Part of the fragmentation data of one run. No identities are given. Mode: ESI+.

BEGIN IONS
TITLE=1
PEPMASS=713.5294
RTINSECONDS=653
329.249 9
439.339 5
643.519 5
645.357 6
645.544 100
646.434 5
646.550 43
647.538 8
679.568 5
711.356 5
END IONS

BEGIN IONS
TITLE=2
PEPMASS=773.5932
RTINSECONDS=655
158.960 4
203.131 6
225.109 32
226.950 15
294.930 4
362.930 6
491.320 9
492.336 6
517.295 4
517.332 5
517.357 6
518.354 5
519.320 6
519.368 14
520.350 6
545.384 5
549.491 6
769.599 7
770.620 7
771.534 6
771.605 12
773.594 100
END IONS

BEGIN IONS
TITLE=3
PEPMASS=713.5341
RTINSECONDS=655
645.393 4
645.465 15
645.545 100
646.449 5
646.546 31
647.540 7
END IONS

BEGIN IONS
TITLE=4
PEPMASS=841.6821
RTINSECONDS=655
158.964 10
216.927 9
226.944 35
293.202 9
317.207 13
319.225 9
321.238 17
585.457 14
587.467 9
613.466 9
614.475 10
769.583 8
771.637 9
773.601 20
774.537 9
774.599 13
807.645 8
838.573 8
838.660 8
839.631 33
839.664 41
841.683 100
END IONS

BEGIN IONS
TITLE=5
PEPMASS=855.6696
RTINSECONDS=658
226.955 10
265.166 7
291.195 8
309.171 5
335.185 5
335.215 9
363.194 5
571.428 6
575.365 6
589.403 5
599.481 5
601.476 5
613.427 7
626.490 7
627.465 5
629.456 6
785.630 14
786.623 6
787.638 11
852.611 7
853.669 49
855.676 100
END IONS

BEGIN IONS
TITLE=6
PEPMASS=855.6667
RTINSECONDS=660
135.106 6
263.145 7
281.132 7
317.205 5
333.237 5
335.217 24
336.223 4
505.393 5
543.392 7
575.370 5
583.411 5
599.454 7
601.436 6
603.447 6
627.467 11
629.463 7
784.593 8
785.621 14
852.592 7
853.664 40
853.688 40
855.670 100
END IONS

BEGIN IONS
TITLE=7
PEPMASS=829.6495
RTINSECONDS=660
184.071 11
226.957 13
249.107 13
250.111 11
263.153 11
281.138 45
283.158 15
293.204 10
335.216 15
495.435 10
545.385 11
573.388 12
573.433 11
575.381 14
575.417 13
600.428 13
601.426 20
825.553 13
825.629 15
826.624 22
827.648 84
829.638 100
END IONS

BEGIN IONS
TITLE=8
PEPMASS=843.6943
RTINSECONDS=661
226.937 11
263.166 17
293.208 12
295.141 11
319.223 18
321.242 28
523.472 10
547.480 13
563.393 11
585.412 12
585.463 12
587.411 13
587.471 21
613.483 12
615.500 11
839.636 10
839.684 11
840.652 15
840.714 12
841.553 17
841.675 87
843.704 100
END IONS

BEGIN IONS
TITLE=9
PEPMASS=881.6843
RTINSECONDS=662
95.090 8
158.960 11
293.200 13
317.167 8
317.208 12
319.217 8
335.202 10
363.246 12
549.472 9
601.437 7
628.463 11
743.599 16
745.583 8
811.578 9
811.641 36
812.634 12
813.625 9
815.648 16
877.649 9
878.673 12
879.669 37
881.677 100
END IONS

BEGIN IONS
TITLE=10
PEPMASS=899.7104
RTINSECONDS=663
226.951 33
321.199 18
323.220 25
351.243 26
367.251 20
381.251 28
382.263 20
643.482 19
645.483 25
646.474 15
673.506 26
731.580 15
797.600 21
797.641 24
798.623 22
895.737 55
896.620 30
896.680 42
896.756 38
897.565 17
897.635 45
897.709 100
END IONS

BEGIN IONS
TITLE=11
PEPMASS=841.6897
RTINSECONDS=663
95.083 9
226.949 26
291.199 16
313.279 9
319.184 7
319.234 15
321.239 8
362.937 8
583.426 14
585.399 8
585.448 8
587.466 15
613.484 13
615.488 9
770.629 12
771.628 8
772.621 10
773.574 8
837.653 10
838.654 9
839.645 42
841.685 100
END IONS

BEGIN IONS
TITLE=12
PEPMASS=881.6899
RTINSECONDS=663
99.082 5
317.212 7
331.208 8
335.218 13
575.409 5
599.397 6
601.408 7
601.452 6
627.416 7
627.461 11
655.469 7
811.665 13
812.626 8
813.650 6
815.615 6
815.689 7
816.608 8
878.682 7
879.616 7
879.676 30
879.716 32
881.686 100
END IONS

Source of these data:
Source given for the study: animalia
MS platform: maXis
Preparation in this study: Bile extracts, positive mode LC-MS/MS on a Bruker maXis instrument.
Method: positive mode LC-MS/MS, maXis
Material: bile
Dataset: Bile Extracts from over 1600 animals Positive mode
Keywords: Bile Acids, Animals, Bile Salts
